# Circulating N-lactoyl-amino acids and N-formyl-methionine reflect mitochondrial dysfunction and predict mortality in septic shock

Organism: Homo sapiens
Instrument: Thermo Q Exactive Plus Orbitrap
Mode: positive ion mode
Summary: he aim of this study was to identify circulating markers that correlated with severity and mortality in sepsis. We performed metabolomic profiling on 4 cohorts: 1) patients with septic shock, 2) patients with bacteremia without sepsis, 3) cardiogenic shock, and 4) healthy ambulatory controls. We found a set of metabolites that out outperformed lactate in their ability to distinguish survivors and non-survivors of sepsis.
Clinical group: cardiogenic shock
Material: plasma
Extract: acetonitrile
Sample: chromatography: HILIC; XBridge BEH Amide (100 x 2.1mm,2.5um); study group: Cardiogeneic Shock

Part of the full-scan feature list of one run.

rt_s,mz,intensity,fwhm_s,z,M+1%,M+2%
110,389.268,4.6e4,13,-,-,-
110,805.458,4.3e4,7,-,-,-
111,86.060,5.5e5,10,-,-,-
111,372.311,3.7e5,8,1,27,-
111,582.245,3.6e5,26,-,-,-
111,145.076,1.8e5,14,-,-,-
111,225.999,1.6e5,10,-,-,-
111,506.360,1.5e5,13,-,-,-
111,330.246,1.4e5,8,-,-,-
111,874.784,1.4e5,30,-,-,-
111,392.278,1.3e5,6,-,-,-
111,115.050,1.3e5,10,-,-,-
111,213.098,1.3e5,13,-,-,-
111,349.139,1.2e5,12,-,-,-
111,522.287,1.0e5,11,-,-,-
111,141.066,1.0e5,13,-,-,-
111,592.469,9.8e4,11,-,-,-
111,872.769,8.2e4,18,-,-,-
111,113.071,7.4e4,6,-,-,-
111,85.028,7.4e4,7,-,-,-
111,575.372,6.9e4,16,-,-,-
111,572.369,6.8e4,28,-,-,-
111,208.062,6.6e4,14,-,-,-
111,109.101,6.1e4,10,-,-,-
111,605.237,6.0e4,18,-,-,-
111,808.485,6.0e4,26,-,-,-
111,182.081,5.7e4,11,-,-,-
113,371.298,3.4e5,8,-,-,-
113,190.090,1.5e5,12,-,-,-
113,600.281,8.1e4,85,-,-,-
113,360.301,7.7e4,13,-,-,-
113,197.001,6.6e4,45,-,-,-
113,138.091,5.7e4,11,-,-,-
113,155.107,5.5e4,11,-,-,-
113,818.603,4.7e4,8,-,-,-
113,333.075,4.5e4,7,-,-,-
113,89.071,3.9e4,10,-,-,-
114,173.071,3.6e5,23,1,11,-
114,129.139,5.0e4,8,-,-,-
115,178.090,1.4e5,14,-,-,-
116,175.087,7.3e5,20,-,-,-
116,207.059,5.7e5,16,-,-,-
116,72.081,3.0e5,14,-,-,-
116,133.101,1.1e5,16,-,-,-
116,144.982,8.9e4,24,-,-,-
116,590.322,6.7e4,13,-,-,-
116,148.039,6.3e4,45,-,-,-
116,212.149,5.8e4,7,-,-,-
116,536.295,4.4e4,8,-,-,-
116,833.649,4.1e4,8,-,-,-
116,303.218,4.0e4,14,-,-,-
116,114.055,3.9e4,11,-,-,-
117,195.123,7.0e5,13,-,-,-
117,300.201,2.0e5,16,-,-,-
117,582.295,9.9e4,7,-,-,-
117,313.154,8.1e4,20,-,-,-
117,147.055,7.5e4,35,-,-,-
117,225.069,7.3e4,11,-,-,-
117,135.080,6.8e4,34,-,-,-
117,342.253,3.8e4,6,-,-,-
119,114.091,6.2e5,26,-,-,-
119,239.149,4.8e5,13,1,15,-
119,566.321,3.2e5,14,1,30,-
119,185.125,2.9e5,6,-,-,-
119,562.327,2.0e5,12,1,30,-
119,560.311,1.8e5,12,1,27,-
119,158.060,1.6e5,32,-,-,-
119,142.086,1.5e5,17,-,-,-
119,184.170,1.3e5,8,-,-,-
119,161.018,6.2e4,8,-,-,-
119,97.076,4.7e4,12,-,-,-
119,178.035,4.4e4,12,-,-,-
120,125.107,6.9e5,6,-,-,-
120,582.424,2.5e5,12,1,32,-
120,256.175,2.2e5,12,-,-,-
120,302.244,1.4e5,22,-,-,-
120,165.066,1.3e5,12,-,-,-
120,337.142,1.1e5,34,-,-,-
120,283.175,8.9e4,12,-,-,-
120,227.175,8.0e4,13,-,-,-
120,522.223,7.9e4,10,-,-,-
120,289.248,7.7e4,20,-,-,-
120,504.345,6.6e4,13,-,-,-
120,902.815,4.8e4,8,-,-,-
120,101.060,4.8e4,8,-,-,-
121,580.409,2.8e5,12,1,24,-
121,168.123,2.3e5,11,-,-,-
121,223.084,1.7e5,13,-,-,-
121,496.291,1.7e5,6,-,-,-
121,344.228,1.3e5,13,-,-,-
121,196.126,8.1e4,12,-,-,-
121,388.254,7.6e4,14,-,-,-
121,78.173,7.4e4,12,-,-,-
121,133.086,5.7e4,7,-,-,-
121,603.396,4.5e4,8,-,-,-
121,476.306,4.0e4,13,-,-,-
121,416.337,3.8e4,5,-,-,-
122,243.181,1.0e6,14,1,10,-
122,151.096,8.3e5,11,1,6,-
122,207.110,7.5e5,13,-,-,-
122,80.049,5.0e5,14,-,-,-
122,143.118,3.6e5,13,-,-,-
122,186.126,2.0e5,12,1,20,-
122,227.183,1.5e5,22,-,-,-
122,173.078,1.3e5,12,-,-,-
122,98.060,1.3e5,11,-,-,-
122,230.186,1.2e5,16,-,-,-
122,875.788,8.8e4,20,1,79,-
122,502.329,8.7e4,30,-,-,-
122,89.060,8.1e4,12,-,-,-
122,169.035,6.5e4,6,-,-,-
122,167.118,6.4e4,11,-,-,-
122,432.281,5.2e4,16,-,-,-
122,706.586,4.9e4,5,-,-,-
122,594.485,4.6e4,20,-,-,-
123,212.118,2.3e5,19,1,21,-
123,781.457,1.0e5,13,-,-,-
123,173.128,9.1e4,14,-,-,-
123,512.361,8.6e4,19,-,-,-
123,628.537,7.4e4,11,-,-,-
123,79.021,6.8e4,8,-,-,-
123,199.108,6.5e4,14,-,-,-
123,806.468,5.9e4,26,-,-,-
123,598.315,5.1e4,11,-,-,-
125,904.590,1.6e5,11,1,73,-
125,227.139,5.0e4,22,-,-,-
125,719.573,3.7e4,7,-,-,-
126,226.180,8.1e5,23,-,-,-
126,208.114,8.7e4,13,-,-,-
126,500.351,8.2e4,29,-,-,-
126,462.201,7.7e4,38,-,-,-
126,256.263,7.2e4,28,-,-,-
126,129.052,6.1e4,7,-,-,-
126,887.563,5.2e4,6,-,-,-
126,116.107,5.1e4,83,-,-,-
126,279.101,3.8e4,7,-,-,-
127,244.191,8.5e5,23,1,18,-
127,780.455,2.0e5,16,-,-,-
127,266.173,9.7e4,20,-,-,-
127,478.197,7.1e4,28,-,-,-
127,511.394,5.4e4,10,-,-,-
127,126.895,5.3e4,8,-,-,-
127,155.081,4.8e4,20,-,-,-
127,81.070,4.6e4,28,-,-,-
127,876.558,4.4e4,5,-,-,-
127,280.264,4.4e4,7,-,-,-
128,496.706,7.5e4,16,-,-,-
128,225.061,6.7e4,11,-,-,-
128,271.242,6.3e4,8,-,-,-
128,494.361,6.1e4,7,-,-,-
128,137.063,5.4e4,12,-,-,-
128,327.008,4.8e4,44,-,-,-
128,126.066,3.6e4,17,-,-,-
129,359.221,5.2e5,27,1,26,-
129,597.287,4.6e5,55,-,-,-
129,313.143,2.6e5,104,-,-,-
129,333.144,2.6e5,25,-,-,-
129,496.370,2.5e5,12,1,46,-
129,550.387,2.5e5,28,1,39,-
129,75.055,1.9e5,16,-,-,-
129,496.399,1.1e5,30,-,-,-
129,479.333,9.2e4,20,-,-,-
129,880.589,7.0e4,11,-,-,-
129,552.402,6.6e4,7,-,-,-
129,367.267,5.9e4,23,-,-,-
129,134.118,5.3e4,65,-,-,-
129,128.107,5.0e4,6,-,-,-
129,603.534,4.8e4,8,-,-,-
129,124.897,4.5e4,13,-,-,-
129,130.587,4.1e4,20,-,-,-
131,104.071,1.1e6,10,1,4,-
131,496.378,5.7e5,29,1,30,-
131,102.091,4.6e5,12,-,-,-
131,86.060,2.5e5,13,-,-,-
131,548.372,2.5e5,28,-,-,-
131,520.381,2.4e5,28,1,30,-
131,341.251,1.3e5,19,-,-,-
131,251.175,1.1e5,17,-,-,-
131,520.392,9.1e4,12,-,-,-
131,331.267,8.4e4,17,-,-,-
131,205.086,8.3e4,85,-,-,-
131,200.128,7.8e4,30,-,-,-
131,85.028,7.3e4,20,-,-,-
131,169.133,5.8e4,41,-,-,-
131,105.037,5.6e4,10,-,-,-
131,384.170,5.5e4,16,-,-,-
131,209.117,5.4e4,12,-,-,-
131,118.068,4.6e4,75,-,-,-
131,742.574,4.5e4,11,-,-,-
131,590.453,3.9e4,6,-,-,-
132,86.096,2.5e5,13,-,-,-
132,98.984,2.3e5,29,-,-,-
132,100.112,1.5e5,96,-,-,-
132,123.047,1.4e5,8,-,-,-
132,194.104,1.3e5,10,-,-,-
132,194.092,7.3e4,12,-,-,-
132,532.338,7.0e4,31,-,-,-
132,211.108,5.9e4,11,-,-,-
132,71.072,5.8e4,18,-,-,-
132,110.060,5.7e4,13,-,-,-
